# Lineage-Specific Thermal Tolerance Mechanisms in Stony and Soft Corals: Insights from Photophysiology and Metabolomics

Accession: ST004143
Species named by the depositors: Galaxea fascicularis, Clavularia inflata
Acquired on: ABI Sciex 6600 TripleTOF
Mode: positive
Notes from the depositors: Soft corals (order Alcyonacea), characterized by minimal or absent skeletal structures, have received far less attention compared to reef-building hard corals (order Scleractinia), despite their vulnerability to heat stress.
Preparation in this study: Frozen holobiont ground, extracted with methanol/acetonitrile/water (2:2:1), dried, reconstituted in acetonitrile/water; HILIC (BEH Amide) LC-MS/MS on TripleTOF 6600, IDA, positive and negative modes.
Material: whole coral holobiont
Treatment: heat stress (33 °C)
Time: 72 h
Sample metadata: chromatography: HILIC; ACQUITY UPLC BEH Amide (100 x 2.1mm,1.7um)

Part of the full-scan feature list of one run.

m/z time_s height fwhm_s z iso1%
125.071 253 1.7e6 38 - -
244.154 253 1.2e6 3 - -
226.144 254 1.8e6 5 - -
82.998 254 1.0e6 57 - -
234.149 255 6.4e6 4 1 15
75.055 255 9.7e5 10 - -
243.037 255 8.2e5 17 - -
282.014 255 1.2e7 24 1 18
126.078 255 6.5e6 16 - -
126.022 255 5.8e6 22 - -
297.991 255 4.7e6 22 - -
323.040 255 3.4e6 27 - -
240.987 255 1.7e6 24 - -
398.977 255 1.5e6 15 - -
340.988 255 1.3e6 16 - -
224.025 255 1.3e6 17 - -
156.102 255 1.2e6 5 - -
203.103 255 1.1e6 19 - -
274.975 255 1.1e6 17 - -
382.015 255 9.6e5 16 - -
244.033 255 8.6e5 20 - -
104.107 256 1.2e7 10 - -
284.047 256 7.4e6 26 1 27
307.063 256 5.9e6 26 - -
122.071 256 5.1e6 21 - -
266.036 256 4.6e6 24 1 26
300.024 256 3.0e6 29 - -
308.064 256 2.1e6 26 - -
309.060 256 1.8e6 22 - -
382.999 256 1.7e6 15 - -
424.026 256 1.4e6 16 1 40
85.029 257 7.6e6 3 - -
299.201 257 5.3e6 3 - -
562.374 257 5.2e6 3 1 26
251.179 257 2.7e6 3 - -
800.604 257 2.6e6 3 1 65
279.174 257 2.5e6 3 - -
316.199 257 2.2e6 3 - -
137.046 257 2.1e6 3 - -
241.121 257 1.4e6 3 - -
